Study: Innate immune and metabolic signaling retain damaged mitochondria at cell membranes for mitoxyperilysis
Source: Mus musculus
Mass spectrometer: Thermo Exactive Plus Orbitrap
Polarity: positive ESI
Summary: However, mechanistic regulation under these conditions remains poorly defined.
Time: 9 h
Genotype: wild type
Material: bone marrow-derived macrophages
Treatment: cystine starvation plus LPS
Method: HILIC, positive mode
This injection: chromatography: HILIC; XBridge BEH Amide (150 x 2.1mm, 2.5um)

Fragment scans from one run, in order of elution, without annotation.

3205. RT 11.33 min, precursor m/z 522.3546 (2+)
(60.081 6)
(86.096 19)
(104.107 69)
(125.000 7)
(184.073 100)
(339.289 2)

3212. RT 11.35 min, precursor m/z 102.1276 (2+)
(56.058 1)
(57.070 5)
(58.065 4)
(58.073 2)
(60.045 1)
(60.081 2)
(72.081 2)
(74.060 1)
(74.096 11)
(102.128 100)

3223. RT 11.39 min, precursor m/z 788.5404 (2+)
(57.070 27)
(67.054 39)
(69.070 37)
(71.086 25)
(81.070 54)
(83.085 36)
(85.101 14)
(95.085 62)
(97.101 30)
(109.101 32)
(121.101 21)
(123.117 15)
(135.117 16)
(184.073 100)

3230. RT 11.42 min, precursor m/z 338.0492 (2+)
(58.065 18)
(71.037 14)
(81.070 13)
(91.621 53)
(91.624 41)
(111.092 22)
(114.037 47)
(154.087 54)
(155.090 19)
(160.043 100)
(169.133 12)
(182.081 93)
(183.085 84)
(242.284 21)

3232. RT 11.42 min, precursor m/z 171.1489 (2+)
(55.055 6)
(58.065 2)
(59.061 2)
(70.065 2)
(72.044 55)
(72.081 5)
(83.085 16)
(89.071 75)
(91.623 2)
(111.092 6)
(112.095 18)
(135.063 9)
(153.074 47)
(171.149 100)

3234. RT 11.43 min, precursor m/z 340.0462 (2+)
(55.055 47)
(57.034 35)
(57.070 71)
(67.054 55)
(69.070 100)
(71.086 35)
(81.070 51)
(83.086 85)
(84.089 35)
(95.085 63)
(96.089 36)
(97.101 50)
(223.665 40)
(281.241 32)

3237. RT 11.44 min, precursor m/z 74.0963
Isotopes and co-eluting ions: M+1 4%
(74.060 2)
(74.096 100)

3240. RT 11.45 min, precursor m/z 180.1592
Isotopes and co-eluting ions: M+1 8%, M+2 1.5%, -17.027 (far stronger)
(71.027 36)
(72.081 84)
(128.933 40)
(137.108 100)
(141.117 48)
(175.086 44)

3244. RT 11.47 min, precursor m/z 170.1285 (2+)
(59.061 3)
(68.050 4)
(70.065 8)
(111.092 55)
(112.076 2)
(134.060 18)
(152.071 100)
(170.129 6)

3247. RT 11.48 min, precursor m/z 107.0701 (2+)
(57.290 3)
(60.360 3)
(63.044 6)
(64.927 3)
(71.111 3)
(75.270 3)
(83.462 4)
(89.060 100)
(91.054 6)
(102.024 4)
(103.861 3)
(107.070 8)
(123.172 3)
(124.980 3)

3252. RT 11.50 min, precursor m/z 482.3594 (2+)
(57.070 3)
(60.081 6)
(62.060 3)
(71.086 4)
(85.101 3)
(86.096 17)
(104.107 100)
(125.000 9)
(184.073 38)
(310.310 2)
(341.304 13)

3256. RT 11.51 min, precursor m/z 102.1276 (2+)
(57.070 4)
(58.065 4)
(58.073 2)
(60.045 1)
(60.081 2)
(72.081 2)
(74.060 1)
(74.096 12)
(102.128 100)

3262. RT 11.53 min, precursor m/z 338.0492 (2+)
(67.054 20)
(71.037 28)
(81.070 56)
(83.086 19)
(95.085 28)
(96.995 23)
(111.092 81)
(114.037 54)
(154.086 55)
(155.090 73)
(160.043 100)
(169.134 27)
(182.082 78)
(183.085 72)

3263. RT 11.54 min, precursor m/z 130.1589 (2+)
(57.070 16)
(70.065 50)
(74.096 20)
(84.044 1)
(86.006 1)
(89.060 10)
(130.159 100)

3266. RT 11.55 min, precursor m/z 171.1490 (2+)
(55.055 5)
(58.065 3)
(68.050 2)
(70.065 2)
(71.068 2)
(72.044 58)
(72.081 5)
(83.085 17)
(89.071 80)
(111.092 8)
(112.095 17)
(135.063 7)
(153.074 32)
(171.149 100)

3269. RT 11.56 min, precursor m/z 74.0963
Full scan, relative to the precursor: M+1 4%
(74.060 2)
(74.096 100)

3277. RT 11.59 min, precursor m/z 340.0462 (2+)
(55.055 53)
(57.070 81)
(58.065 74)
(67.054 34)
(69.070 100)
(71.037 30)
(71.086 25)
(81.070 71)
(83.085 86)
(95.086 73)
(96.089 25)
(97.101 58)
(223.665 76)
(281.242 24)

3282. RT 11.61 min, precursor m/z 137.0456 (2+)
(94.040 1)
(110.035 1)
(119.035 1)
(137.046 100)

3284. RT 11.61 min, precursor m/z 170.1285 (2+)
(59.061 5)
(68.050 5)
(70.065 13)
(92.049 3)
(93.057 2)
(111.092 80)
(112.076 3)
(134.060 20)
(152.071 100)
(170.129 9)

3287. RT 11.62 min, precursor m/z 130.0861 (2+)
(57.070 65)
(70.065 100)
(74.096 75)
(84.044 3)
(86.006 3)
(89.060 22)
(91.621 3)
(130.086 34)

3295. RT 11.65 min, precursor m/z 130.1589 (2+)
(57.070 17)
(70.065 30)
(74.096 22)
(84.044 1)
(86.006 1)
(88.112 1)
(89.060 10)
(112.076 1)
(130.159 100)

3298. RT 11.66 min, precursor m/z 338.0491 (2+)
(58.065 100)
(81.070 32)
(83.049 37)
(91.622 23)
(111.092 81)
(112.076 29)
(114.037 29)
(155.089 29)
(160.043 34)
(169.134 58)
(182.081 40)
(183.085 45)
(183.149 27)
(187.144 31)

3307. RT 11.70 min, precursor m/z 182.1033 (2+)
(55.055 7)
(56.050 3)
(58.065 12)
(72.081 7)
(83.086 33)
(96.081 3)
(100.112 43)
(123.044 4)
(124.112 5)
(125.115 3)
(136.076 7)
(137.046 100)
(139.123 12)
(154.086 30)

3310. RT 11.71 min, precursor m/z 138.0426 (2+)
(95.043 3)
(111.038 4)
(120.039 4)
(138.043 100)

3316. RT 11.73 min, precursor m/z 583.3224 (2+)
(57.070 23)
(67.054 5)
(69.070 5)
(71.086 23)
(81.070 11)
(83.085 8)
(85.101 16)
(95.085 18)
(97.101 9)
(98.984 33)
(109.028 5)
(109.101 10)
(155.010 100)
(341.304 19)

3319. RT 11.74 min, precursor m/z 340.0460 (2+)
(57.070 41)
(58.065 35)
(67.054 27)
(69.070 100)
(71.086 33)
(73.034 43)
(83.086 48)
(95.086 36)
(96.089 30)
(97.101 42)
(100.016 25)
(121.101 24)
(191.739 28)
(327.406 25)

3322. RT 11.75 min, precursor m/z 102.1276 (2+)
(56.058 1)
(57.070 5)
(58.065 4)
(58.073 2)
(60.045 1)
(60.081 1)
(72.081 2)
(74.060 1)
(74.096 12)
(102.128 100)

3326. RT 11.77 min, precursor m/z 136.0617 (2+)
(119.035 1)
(136.062 100)

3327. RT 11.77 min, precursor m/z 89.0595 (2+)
(55.055 3)
(55.207 3)
(58.029 4)
(72.044 4)
(72.081 24)
(75.435 3)
(83.655 3)
(84.409 3)
(89.060 100)
(91.623 4)
(105.268 3)

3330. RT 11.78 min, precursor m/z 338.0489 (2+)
(58.065 100)
(81.070 17)
(82.065 14)
(99.092 6)
(111.092 9)
(112.076 28)
(114.091 10)
(123.117 18)
(126.091 6)
(138.128 50)
(160.043 5)
(169.134 8)
(183.085 5)
(183.149 22)

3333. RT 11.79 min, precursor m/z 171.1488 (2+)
(55.054 5)
(58.065 2)
(70.065 3)
(71.069 2)
(72.044 56)
(72.081 5)
(83.085 16)
(89.071 82)
(111.092 10)
(112.095 22)
(135.063 5)
(153.074 26)
(171.149 100)

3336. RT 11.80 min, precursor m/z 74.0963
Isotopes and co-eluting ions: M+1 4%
(74.060 1)
(74.096 100)

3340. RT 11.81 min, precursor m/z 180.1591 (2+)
(65.753 22)
(72.081 24)
(83.715 24)
(85.254 22)
(85.666 23)
(113.487 22)
(121.410 27)
(123.092 28)
(134.068 40)
(137.107 100)
(140.734 22)
(145.133 25)
(152.071 28)
(198.996 24)

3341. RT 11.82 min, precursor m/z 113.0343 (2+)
(69.034 1)
(70.029 28)
(70.065 2)
(95.024 2)
(96.008 17)
(96.081 1)
(113.034 100)

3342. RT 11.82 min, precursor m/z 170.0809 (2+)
(59.061 7)
(68.050 7)
(70.065 13)
(92.049 2)
(93.057 3)
(111.092 100)
(112.076 3)
(134.060 15)
(152.071 80)
(170.081 14)

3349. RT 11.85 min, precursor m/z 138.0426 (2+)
(82.065 2)
(91.622 2)
(95.043 2)
(110.035 2)
(111.038 4)
(120.039 4)
(138.043 100)

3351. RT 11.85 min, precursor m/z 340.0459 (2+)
(55.055 16)
(57.070 54)
(58.065 100)
(69.070 60)
(71.037 34)
(73.034 22)
(81.070 17)
(83.085 16)
(91.623 18)
(95.085 18)
(111.117 16)
(141.091 15)
(166.736 15)
(319.299 16)

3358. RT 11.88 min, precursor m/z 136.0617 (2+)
(119.035 1)
(136.062 100)

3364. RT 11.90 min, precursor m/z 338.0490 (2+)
(58.065 100)
(81.070 13)
(82.065 11)
(111.092 16)
(112.076 23)
(114.091 12)
(123.117 16)
(132.102 8)
(138.128 43)
(160.043 10)
(169.133 15)
(182.081 8)
(183.085 8)
(183.149 20)

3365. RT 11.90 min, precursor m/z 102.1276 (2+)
(57.070 5)
(58.065 4)
(58.074 2)
(60.045 1)
(60.081 1)
(72.081 2)
(74.060 1)
(74.096 12)
(102.128 100)

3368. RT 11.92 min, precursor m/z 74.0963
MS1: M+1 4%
(74.060 1)
(74.096 100)

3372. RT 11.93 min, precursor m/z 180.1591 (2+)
(67.217 15)
(81.955 15)
(131.218 17)
(133.697 17)
(134.760 18)
(137.107 100)
(137.958 16)
(141.507 16)
(145.260 16)
(150.167 15)
(152.070 21)
(160.203 16)
(161.930 16)
(168.347 20)

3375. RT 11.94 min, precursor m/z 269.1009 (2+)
(57.034 2)
(136.062 100)
(137.059 30)
(137.065 92)

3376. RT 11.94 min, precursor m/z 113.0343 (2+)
(69.034 1)
(70.029 29)
(70.065 2)
(95.024 2)
(95.060 2)
(96.008 16)
(96.081 1)
(113.034 100)

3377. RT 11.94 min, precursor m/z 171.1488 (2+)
(55.054 5)
(59.061 2)
(68.050 2)
(70.065 4)
(72.044 57)
(72.081 7)
(83.085 16)
(89.071 85)
(111.092 11)
(112.095 27)
(126.128 2)
(135.063 6)
(153.074 23)
(171.149 100)

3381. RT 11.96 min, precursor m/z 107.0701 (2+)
(51.703 2)
(60.342 2)
(61.278 2)
(62.697 3)
(63.044 7)
(71.976 2)
(72.678 3)
(89.060 100)
(96.037 3)
(96.390 3)
(124.208 3)

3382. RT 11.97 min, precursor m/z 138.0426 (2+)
(95.043 3)
(111.038 4)
(120.039 5)
(138.043 100)

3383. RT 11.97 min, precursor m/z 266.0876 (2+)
(103.039 2)
(136.062 100)
(148.062 2)
(192.052 5)
(248.078 2)
(266.088 21)

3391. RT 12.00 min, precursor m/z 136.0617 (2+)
(119.035 1)
(136.062 100)

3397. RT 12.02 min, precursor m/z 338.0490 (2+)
(58.065 53)
(69.070 19)
(71.037 40)
(81.070 16)
(83.085 33)
(111.092 100)
(114.037 20)
(127.123 16)
(155.090 19)
(160.043 77)
(169.134 41)
(182.081 37)
(183.085 68)
(256.263 18)

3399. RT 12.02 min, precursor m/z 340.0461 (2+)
(57.070 4)
(58.065 3)
(71.037 11)
(73.034 4)
(112.050 100)
(113.048 6)
(113.054 37)
(114.066 50)
(115.069 18)
(118.086 4)
(190.061 10)
(191.065 16)
(226.081 4)
(323.435 3)

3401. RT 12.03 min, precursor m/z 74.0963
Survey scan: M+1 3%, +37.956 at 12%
(74.060 1)
(74.096 100)

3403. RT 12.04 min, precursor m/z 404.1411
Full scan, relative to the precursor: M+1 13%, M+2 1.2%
(129.018 2)
(136.062 100)
(268.104 7)

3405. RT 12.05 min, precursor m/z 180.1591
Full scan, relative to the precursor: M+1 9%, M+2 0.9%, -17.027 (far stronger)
(84.071 54)
(100.945 49)
(135.081 76)
(137.107 100)
(152.070 67)
(171.885 63)

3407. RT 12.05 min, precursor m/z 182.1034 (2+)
(58.065 24)
(70.065 6)
(72.081 19)
(83.085 7)
(96.081 8)
(98.097 6)
(100.112 16)
(111.092 7)
(122.096 7)
(137.046 100)
(137.107 6)
(139.123 30)
(154.086 49)
(165.139 8)

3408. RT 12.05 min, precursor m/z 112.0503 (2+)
(69.045 4)
(94.040 1)
(95.024 10)
(112.050 100)

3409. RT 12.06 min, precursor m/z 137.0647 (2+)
(94.040 71)
(110.035 100)
(119.035 81)

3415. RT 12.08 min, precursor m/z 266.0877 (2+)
(103.039 2)
(136.062 100)
(148.062 3)
(192.051 5)
(248.077 3)
(266.088 22)

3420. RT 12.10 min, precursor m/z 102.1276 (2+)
(57.070 5)
(58.065 5)
(58.073 2)
(60.045 1)
(60.081 1)
(72.081 2)
(74.060 1)
(74.096 13)
(102.128 100)

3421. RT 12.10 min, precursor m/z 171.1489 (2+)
(55.055 5)
(58.065 3)
(70.065 3)
(71.068 3)
(72.044 54)
(72.081 6)
(83.085 17)
(89.071 85)
(111.092 11)
(112.089 3)
(112.095 25)
(135.063 3)
(153.074 17)
(171.149 100)
